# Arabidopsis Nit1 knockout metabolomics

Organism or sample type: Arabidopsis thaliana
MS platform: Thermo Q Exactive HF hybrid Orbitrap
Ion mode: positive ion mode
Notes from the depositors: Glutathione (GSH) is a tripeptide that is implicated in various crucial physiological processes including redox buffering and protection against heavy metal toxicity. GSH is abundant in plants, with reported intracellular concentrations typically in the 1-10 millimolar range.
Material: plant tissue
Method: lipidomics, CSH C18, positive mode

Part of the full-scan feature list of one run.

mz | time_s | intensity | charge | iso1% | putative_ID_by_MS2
935.572 | 249 | 1.0e7 | 1 | 60 |
754.539 | 249 | 1.9e8 | 1 | 47 |
762.529 | 250 | 5.2e7 | 1 | 45 | PG 34:3, C40H73O10P [M+NH4]+
573.489 | 250 | 4.8e7 | 1 | 40 |
930.616 | 250 | 2.3e7 | 1 | 55 |
745.503 | 250 | 1.5e7 | 1 | 42 | C40H73O10P [M+H]+
771.502 | 252 | 5.5e7 | 1 | 48 |
794.579 | 252 | 1.6e7 | 1 | 49 |
569.457 | 252 | 1.1e7 | 1 | 33 | C37H61O4+
335.258 | 252 | 9.7e6 | 1 | 20 | C21H35O3+
309.243 | 252 | 6.6e6 | 1 | 18 | C19H33O3+
766.548 | 252 | 1.0e9 | 1 | 48 |
587.468 | 252 | 1.3e8 | 1 | 41 |
732.563 | 252 | 6.0e7 | 1 | 47 | C40H77NO10 [M+H]+
570.510 | 252 | 1.2e7 | 1 | 37 | C34H68NO5+
191.633 | 252 | 1.0e7 | 2 | 13 |
191.639 | 252 | 6.9e6 | - | - |
130.159 | 253 | 1.0e7 | - | - | C8H20N+
802.535 | 254 | 7.2e6 | 1 | 47 | C44H78NNaO8P+
780.555 | 254 | 2.4e9 | 1 | 50 | C44H78NO8P [M+H]+
195.135 | 254 | 2.5e7 | 2 | 13 |
195.141 | 254 | 1.7e7 | 2 | 13 |
474.416 | 254 | 1.4e7 | 1 | 25 | DG 24:0, C27H52O5 [M+NH4]+
195.386 | 254 | 1.3e7 | - | - |
195.392 | 254 | 8.0e6 | - | - |
956.632 | 256 | 1.8e8 | 1 | 60 |
616.498 | 256 | 9.2e6 | 1 | 19 |
792.564 | 257 | 3.3e9 | 1 | 51 |
613.483 | 257 | 4.6e8 | 1 | 43 | C39H64O5 [M+H]+
836.556 | 257 | 6.7e7 | 1 | 52 |
335.258 | 257 | 6.5e7 | 1 | 21 |
198.137 | 257 | 3.5e7 | 2 | 14 |
797.518 | 257 | 3.2e7 | 1 | 51 |
198.143 | 257 | 2.5e7 | 2 | 14 |
595.473 | 257 | 1.9e7 | 1 | 52 | C39H63O4+
198.388 | 257 | 1.8e7 | - | - |
775.538 | 257 | 1.4e7 | 1 | 52 |
198.394 | 257 | 1.2e7 | - | - |
337.274 | 257 | 5.4e6 | 1 | 30 |
573.489 | 259 | 3.1e8 | 1 | 40 |
745.503 | 259 | 9.3e7 | 1 | 47 | C40H73O10P [M+H]+
742.540 | 259 | 6.7e7 | 1 | 44 | C41H76NO8P [M+H]+
820.596 | 259 | 1.5e7 | 1 | 60 |
850.598 | 259 | 7.8e6 | 1 | 52 |
762.529 | 260 | 3.7e8 | 1 | 45 | PG 34:3, C40H73O10P [M+NH4]+
790.562 | 260 | 5.9e6 | 1 | 34 |
575.504 | 260 | 1.0e8 | 1 | 40 |
852.561 | 260 | 6.9e7 | 1 | 49 | PI 34:2, C43H79O13P [M+NH4]+
835.535 | 261 | 3.2e7 | 1 | 49 | C43H79O13P [M+H]+
806.571 | 261 | 3.5e7 | 1 | 50 | C46H81NO8P+
738.508 | 262 | 2.7e8 | 1 | 46 | PE 36:5, C41H72NO8P [M+H]+
982.648 | 263 | 4.0e7 | 1 | 59 |
768.555 | 263 | 3.7e7 | 1 | 48 |
754.541 | 263 | 2.7e7 | 1 | 45 | C42H76NO10+
987.603 | 263 | 1.6e7 | 1 | 66 |
716.569 | 263 | 5.7e6 | 1 | 40 |
730.540 | 264 | 6.9e7 | 1 | 45 | C40H77NO8P+
822.566 | 264 | 6.6e6 | 1 | 49 |
688.493 | 264 | 2.3e7 | 1 | 43 | C37H71NO8P+
760.514 | 265 | 1.1e7 | 1 | 44 | PS 34:2, C40H74NO10P [M+H]+
808.550 | 266 | 6.2e6 | 1 | 51 |
404.779 | 267 | 5.3e6 | 2 | 53 |
186.058 | 267 | 1.0e7 | - | - |
714.508 | 267 | 3.6e7 | 1 | 46 | C39H73NO8P+
279.159 | 267 | 3.3e7 | 1 | 16 |
149.024 | 267 | 2.4e7 | 1 | 8 | C8H5O3+
742.547 | 267 | 2.2e7 | 1 | 49 |
130.159 | 267 | 1.3e7 | - | - | C8H20N+
747.503 | 267 | 8.8e6 | 1 | 43 |
391.285 | 267 | 7.6e6 | 1 | 26 |
205.086 | 267 | 5.4e6 | 1 | 14 | C12H13O3+
602.479 | 270 | 1.4e7 | 1 | 42 | DG 34:6, C37H60O5 [M+NH4]+
846.587 | 270 | 8.3e6 | 1 | 58 |
794.571 | 270 | 8.1e6 | 1 | 48 | C45H80NO8P [M+H]+
764.545 | 270 | 5.2e7 | 1 | 45 | PG 34:2, C40H75O10P [M+NH4]+
575.504 | 270 | 4.8e7 | 1 | 40 |
747.519 | 270 | 1.3e7 | 1 | 47 | C40H75O10P [M+H]+
773.518 | 272 | 2.1e7 | 1 | 49 |
742.548 | 273 | 2.0e7 | 1 | 43 |
778.538 | 273 | 6.3e6 | 1 | 46 | C42H78NO8P [M+Na]+
768.562 | 274 | 2.4e8 | 1 | 50 |
589.484 | 274 | 2.4e7 | 1 | 48 | C37H65O5+
756.555 | 274 | 2.5e9 | 1 | 47 |
189.135 | 274 | 2.6e7 | 2 | 11 |
189.141 | 274 | 1.7e7 | - | - |
189.386 | 274 | 1.2e7 | - | - |
189.391 | 274 | 7.8e6 | - | - |
932.632 | 275 | 2.2e8 | 1 | 53 |
591.499 | 275 | 2.3e7 | 1 | 40 |
782.571 | 276 | 1.5e9 | 1 | 49 |
195.639 | 276 | 1.6e7 | 2 | 13 |
195.645 | 276 | 9.9e6 | 2 | 14 |
195.890 | 276 | 7.6e6 | - | - |
812.556 | 278 | 1.4e7 | 1 | 46 | SQDG 32:0, C41H78O12S [M+NH4]+
958.647 | 279 | 4.0e7 | 1 | 56 |
570.510 | 279 | 5.4e6 | 1 | 36 |
794.579 | 279 | 7.7e8 | 1 | 49 |
615.499 | 279 | 9.2e7 | - | - | C39H67O5+
617.507 | 279 | 9.3e6 | 1 | 28 |
337.274 | 279 | 8.0e6 | 1 | 29 |
597.488 | 279 | 6.7e6 | 1 | 46 | C39H65O4+
335.258 | 280 | 9.4e6 | 1 | 22 |
549.488 | 280 | 2.0e8 | 1 | 38 | C35H65O4+
738.529 | 280 | 1.5e8 | 1 | 42 | PG 32:1, C38H73O10P [M+NH4]+
721.503 | 280 | 4.3e7 | 1 | 44 | C38H73O10P [M+H]+
616.502 | 280 | 4.2e7 | - | - |
799.533 | 280 | 2.6e7 | 1 | 48 |
822.610 | 280 | 1.7e7 | 1 | 50 |
198.641 | 280 | 7.9e6 | - | - |
744.555 | 281 | 1.2e8 | 1 | 46 | C41H78NO8P [M+H]+
716.568 | 281 | 1.0e8 | 1 | 45 | C40H78NO9+
554.515 | 281 | 1.8e7 | 1 | 41 | C34H68NO4+
838.572 | 281 | 1.4e7 | 1 | 56 |
718.539 | 281 | 7.0e6 | 1 | 43 |
714.508 | 283 | 5.2e8 | 1 | 43 | PE 34:3, C39H72NO8P [M+H]+
808.586 | 283 | 8.3e7 | 1 | 53 |
698.501 | 283 | 7.5e6 | 1 | 43 | C42H68NO7+
764.545 | 283 | 8.0e7 | 1 | 45 | PG 34:2, C40H75O10P [M+NH4]+
575.504 | 283 | 7.4e7 | 1 | 40 | C37H67O4+
747.518 | 283 | 2.0e7 | 1 | 45 | C40H76O10P+
740.524 | 285 | 3.5e8 | 1 | 45 | PE 36:4, C41H74NO8P [M+H]+
984.663 | 285 | 8.9e6 | 1 | 56 |
770.570 | 286 | 2.3e7 | 1 | 46 | C43H80NO8P [M+H]+
149.024 | 286 | 1.9e7 | - | - | C8H5O3+
820.595 | 287 | 1.5e7 | 1 | 53 |
784.548 | 287 | 9.0e6 | 1 | 51 | C43H79NO9P+
392.778 | 287 | 6.8e6 | 2 | 41 |
399.363 | 287 | 8.8e6 | 1 | 32 |
825.550 | 287 | 7.1e6 | 1 | 49 |
186.058 | 288 | 1.0e7 | - | - |
690.508 | 288 | 2.4e7 | 1 | 41 | C37H73NO8P+
700.574 | 289 | 5.5e6 | 1 | 46 |
149.024 | 290 | 2.1e7 | 1 | 9 | C8H5O3+
702.508 | 290 | 9.2e6 | 1 | 42 | PE 33:2, C38H72NO8P [M+H]+
391.285 | 290 | 6.8e6 | - | - |
411.363 | 290 | 6.4e6 | 1 | 36 | C29H47O+
770.571 | 291 | 8.7e7 | 1 | 48 | C43H80NO8P [M+H]+
551.504 | 291 | 3.0e7 | 1 | 40 | C35H67O4+
740.547 | 291 | 2.0e7 | 1 | 42 |
723.519 | 291 | 6.2e6 | 1 | 39 | C38H75O10P [M+H]+
279.159 | 292 | 3.1e7 | 1 | 18 |
732.555 | 294 | 7.9e7 | 1 | 44 |
554.515 | 294 | 7.1e6 | 1 | 34 |
850.597 | 294 | 6.2e6 | 1 | 57 |
946.648 | 294 | 5.7e6 | 1 | 54 |
796.586 | 294 | 2.5e7 | 1 | 49 | C45H83NO8P+
603.536 | 294 | 8.5e6 | 1 | 40 | C39H71O4+
880.593 | 294 | 6.6e6 | 1 | 47 | PI 36:2, C45H83O13P [M+NH4]+
577.520 | 296 | 5.3e7 | 1 | 40 | C37H69O4+
766.560 | 296 | 4.6e7 | 1 | 45 | PG 34:1, C40H77O10P [M+NH4]+
466.535 | 296 | 1.4e7 | 1 | 36 |
749.535 | 296 | 1.1e7 | 1 | 44 | C40H77O10P [M+H]+
744.564 | 296 | 7.3e6 | 1 | 48 |
780.552 | 297 | 9.3e6 | 1 | 51 | C42H80NO8P [M+Na]+
758.571 | 298 | 2.6e9 | 1 | 46 | C42H81NO8P+
189.639 | 298 | 2.7e7 | 2 | 12 |
189.645 | 298 | 1.8e7 | 2 | 12 |
189.890 | 298 | 1.2e7 | - | - |
189.895 | 298 | 8.0e6 | - | - |
934.647 | 299 | 1.2e8 | 1 | 53 |
313.274 | 299 | 1.0e7 | - | - | C19H37O3+
717.591 | 299 | 9.3e6 | 1 | 44 | SM 35:1;O2, C40H81N2O6P [M+H]+
337.274 | 299 | 7.7e6 | 1 | 28 | C21H37O3+
575.504 | 299 | 5.4e6 | - | - | C37H67O4+
630.510 | 300 | 6.3e6 | 1 | 57 | DG 36:6, C39H64O5 [M+NH4]+
939.603 | 300 | 7.5e6 | 1 | 52 |
788.545 | 300 | 6.4e6 | 1 | 44 | PS 36:2, C42H78NO10P [M+H]+
149.024 | 301 | 1.4e7 | - | - | C8H5O3+
770.579 | 302 | 1.9e8 | 1 | 48 |
775.534 | 302 | 2.1e7 | 1 | 45 |
196.143 | 302 | 8.8e6 | 2 | 13 |
874.618 | 302 | 8.5e6 | 1 | 48 |
728.524 | 302 | 6.5e6 | 1 | 43 |
784.586 | 302 | 8.2e8 | 1 | 50 |
591.499 | 302 | 1.9e7 | 1 | 46 |
806.568 | 302 | 8.1e6 | 1 | 54 |
413.378 | 303 | 6.0e7 | 1 | 32 |
796.594 | 304 | 1.6e8 | 1 | 52 |
149.024 | 304 | 2.1e7 | - | - | C8H5O3+
617.515 | 304 | 1.8e7 | 1 | 46 | C39H69O5+
960.663 | 304 | 6.3e6 | - | - |
801.550 | 305 | 4.7e7 | 1 | 52 |
810.602 | 307 | 4.3e7 | 1 | 50 | C46H84NO8P [M+H]+
746.570 | 307 | 1.5e7 | 1 | 47 |
716.524 | 308 | 6.2e8 | 1 | 44 | PE 34:2, C39H74NO8P [M+H]+
179.128 | 308 | 6.4e6 | - | - |
784.586 | 309 | 7.5e8 | 1 | 50 |
196.143 | 309 | 8.0e6 | 2 | 13 |
960.663 | 311 | 4.5e7 | 1 | 60 |
619.530 | 311 | 5.4e6 | 1 | 38 | C39H70O5 [M+H]+
742.539 | 312 | 5.8e7 | 1 | 48 | PE 36:3, C41H76NO8P [M+H]+
965.618 | 312 | 1.3e7 | 1 | 54 |
445.368 | 312 | 6.5e6 | 1 | 30 | C29H49O3+
149.024 | 313 | 2.2e7 | - | - | C8H5O3+
919.559 | 313 | 6.0e6 | 1 | 61 |
431.385 | 313 | 5.9e6 | 1 | 19 |
430.381 | 315 | 2.0e7 | - | - |
577.520 | 315 | 1.3e7 | 1 | 43 | C37H69O4+
766.560 | 315 | 1.1e7 | 1 | 44 | PG 34:1, C40H77O10P [M+NH4]+
429.373 | 315 | 9.6e6 | - | - |
